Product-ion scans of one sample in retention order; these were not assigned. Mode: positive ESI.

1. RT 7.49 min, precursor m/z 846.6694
- >60%: 661.610 / 788.615
- 5-25%: 184.073
- <5%: 352.284 / 705.581

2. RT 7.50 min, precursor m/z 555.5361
- >60%: 313.274 / 537.530
- 5-25%: 285.242 / 341.309 / 555.529
- <5%: 57.072 / 71.092 / 85.099 / 127.146 / 155.174 / 211.204 / 239.236 / 313.303

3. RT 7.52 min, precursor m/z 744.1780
- >60%: 603.540
- 5-25%: 184.072 / 339.296 / 340.271 / 340.297 / 353.315 / 404.292 / 727.536 / 742.592
- <5%: 121.097 / 308.306 / 339.275 / 366.301 / 575.535

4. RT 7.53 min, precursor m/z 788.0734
- >60%: 184.072
- 5-25%: 786.100
- <5%: 86.096 / 124.999 / 185.076 / 524.369 / 769.642

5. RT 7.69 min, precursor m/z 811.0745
- >60%: 630.617 / 648.629
- 5-25%: 284.294 / 649.631 / 792.660
- <5%: 184.073 / 264.269 / 266.284 / 302.306 / 612.605 / 631.621

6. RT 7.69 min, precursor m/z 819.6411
- >60%: 819.646
- 25-60%: 802.666
- 5-25%: 634.589 / 640.622 / 761.588 / 784.656
- <5%: 184.070 / 604.588 / 620.589 / 621.584 / 622.600 / 633.585 / 634.557 / 639.601 / 732.567 / 760.616 / 783.690 / 801.678

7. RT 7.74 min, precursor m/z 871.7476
- >60%: 813.677
- 5-25%: 184.072 / 686.615 / 808.660
- <5%: 628.586 / 628.607 / 646.617 / 648.611 / 685.613 / 730.582 / 795.676 / 808.697 / 826.679

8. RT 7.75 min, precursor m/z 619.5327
- >60%: 619.533
- 25-60%: 601.523
- 5-25%: 339.298
- <5%: 147.118 / 177.169 / 245.235 / 255.205 / 263.254 / 289.263 / 337.266 / 337.286 / 465.353 / 527.476

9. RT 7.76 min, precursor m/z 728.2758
- >60%: 339.291 / 390.278
- 25-60%: 587.536
- 5-25%: 245.222 / 337.276 / 462.301
- <5%: 109.104 / 265.247 / 265.257 / 305.280

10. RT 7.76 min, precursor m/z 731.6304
- >60%: 339.289 / 340.293 / 392.293 / 393.297 / 590.559
- 5-25%: 294.316 / 295.319 / 307.301 / 308.302 / 462.298 / 463.302 / 589.557 / 713.568 / 729.243
- <5%: 265.253 / 466.328 / 467.332 / 572.549

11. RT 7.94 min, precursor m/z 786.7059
- >60%: 768.661
- 25-60%: 606.608
- 5-25%: 264.268 / 265.271 / 588.595 / 605.604 / 624.623
- <5%: 184.072 / 266.274 / 282.278 / 576.602 / 586.587 / 587.594 / 590.610 / 604.600 / 623.618 / 766.655 / 767.660

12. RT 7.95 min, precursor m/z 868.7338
- >60%: 868.731
- 25-60%: 792.669
- 5-25%: 630.615 / 810.680
- <5%: 59.063 / 184.073 / 264.266 / 612.607 / 648.626 / 865.953

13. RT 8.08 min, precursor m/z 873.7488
- >60%: 688.631 / 815.698
- 5-25%: 184.073 / 687.619
- <5%: 624.624 / 666.629 / 689.634 / 786.695 / 814.626 / 816.643

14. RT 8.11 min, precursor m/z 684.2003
- >60%: 684.204
- 5-25%: 341.016 / 355.070 / 429.089
- <5%: 73.051 / 147.064 / 207.034 / 221.080 / 223.060 / 266.996 / 281.052 / 295.107 / 324.970 / 400.992 / 445.127 / 602.523

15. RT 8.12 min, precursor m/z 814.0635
- >60%: 184.073 / 633.636 / 651.646
- 5-25%: 632.632 / 650.642 / 795.678
- <5%: 86.097 / 124.999 / 266.283 / 267.287 / 284.294 / 285.297 / 302.304 / 615.624 / 634.638 / 652.650 / 811.093

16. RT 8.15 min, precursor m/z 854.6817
- >60%: 854.676
- 25-60%: 836.693
- 5-25%: 656.632 / 674.641 / 692.655 / 795.535
- <5%: 184.072 / 264.272 / 292.301 / 644.630 / 658.648 / 685.609 / 713.627 / 713.654 / 834.694 / 851.945

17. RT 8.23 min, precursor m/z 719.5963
- >60%: 578.523 / 604.544
- 25-60%: 184.075
- 5-25%: 59.061 / 185.074
- <5%: 59.066 / 59.072 / 604.503

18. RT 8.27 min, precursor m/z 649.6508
- >60%: 631.619
- 25-60%: 264.268 / 265.270 / 619.619
- 5-25%: 252.268 / 253.271 / 282.281 / 283.282
- <5%: 384.382 / 385.386 / 618.618

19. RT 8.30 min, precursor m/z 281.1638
- >60%: 149.023 / 150.026 / 151.028
- 5-25%: 206.088 / 207.092 / 281.166
- <5%: 65.040 / 93.035 / 121.028 / 122.030 / 123.034 / 205.086

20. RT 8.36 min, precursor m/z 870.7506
- >60%: 870.743
- 25-60%: 794.685
- 5-25%: 632.633 / 812.694
- <5%: 59.063 / 184.072 / 185.076 / 264.268 / 614.622 / 650.644 / 685.609 / 867.966

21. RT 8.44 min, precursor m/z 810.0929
- >60%: 419.352
- 25-60%: 392.293 / 630.616 / 792.647 / 792.676
- 5-25%: 184.069 / 264.268 / 421.359 / 493.388 / 520.436 / 577.524 / 626.593 / 629.611 / 630.652 / 669.593 / 669.631 / 750.578 / 774.674

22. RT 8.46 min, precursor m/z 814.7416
- >60%: 634.646 / 652.659 / 796.693
- 5-25%: 184.073 / 264.268 / 265.272 / 616.632 / 633.635
- <5%: 185.077 / 266.278 / 284.294 / 302.305 / 368.390 / 615.625 / 632.633 / 651.650 / 673.613 / 795.690

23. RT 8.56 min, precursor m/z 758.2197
- >60%: 758.221
- 5-25%: 281.051 / 429.091 / 503.103
- <5%: 147.066 / 184.072 / 207.030 / 221.082 / 266.997 / 295.109 / 326.965 / 339.295 / 341.016 / 355.068 / 415.040 / 617.595 / 741.179

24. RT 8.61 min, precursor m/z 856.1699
- >60%: 844.675 / 845.683
- 25-60%: 714.644 / 838.715 / 856.165
- 5-25%: 184.073 / 676.654 / 683.596 / 684.594 / 807.583 / 808.593
- <5%: 504.347 / 658.655 / 661.621 / 662.618 / 694.672 / 715.662 / 846.704

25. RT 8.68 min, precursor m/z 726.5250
- >60%: 308.294 / 339.289
- 25-60%: 388.258 / 585.528
- 5-25%: 310.300 / 585.502 / 611.524 / 611.560 / 628.535 / 685.437 / 708.581 / 709.519
- <5%: 337.268 / 390.273 / 462.280 / 628.547 / 628.563 / 628.574

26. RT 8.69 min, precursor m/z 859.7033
- >60%: 859.706
- 25-60%: 841.723
- 5-25%: 425.401 / 426.403 / 661.628 / 662.615 / 679.666 / 680.624
- <5%: 184.073 / 311.259 / 312.261 / 339.294 / 397.371 / 660.664 / 674.614 / 677.659 / 678.675 / 697.686

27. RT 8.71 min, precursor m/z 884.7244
- >60%: 884.713
- 25-60%: 687.629
- 5-25%: 339.288 / 423.377 / 425.398 / 705.641 / 824.584 / 825.569 / 849.690
- <5%: 184.074 / 337.273 / 504.340 / 587.464 / 589.488 / 597.491 / 613.480 / 866.716 / 867.702

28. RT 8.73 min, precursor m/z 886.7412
- >60%: 886.737
- 25-60%: 851.704
- 5-25%: 571.476 / 597.486 / 599.504 / 851.742
- <5%: 184.073 / 426.388 / 573.486 / 573.513 / 589.491 / 666.662 / 688.637 / 689.638 / 701.644 / 826.596 / 828.637 / 869.738

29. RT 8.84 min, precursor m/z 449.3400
- >60%: 449.343
- 25-60%: 59.063
- <5%: 321.202 / 322.229 / 336.177 / 336.192 / 393.302 / 428.847

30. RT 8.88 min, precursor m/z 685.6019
- >60%: 685.603
- 25-60%: 580.530
- 5-25%: 383.319 / 384.315 / 385.322 / 386.323 / 410.329 / 411.332 / 412.340 / 579.525
- <5%: 382.311 / 386.359 / 409.337 / 413.346 / 552.473 / 577.510 / 578.505 / 668.616

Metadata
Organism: Mus musculus
Time: 16 weeks of age
Material: sciatic nerve
Treatment: high-fat diet
Strain: C57BL/6
Data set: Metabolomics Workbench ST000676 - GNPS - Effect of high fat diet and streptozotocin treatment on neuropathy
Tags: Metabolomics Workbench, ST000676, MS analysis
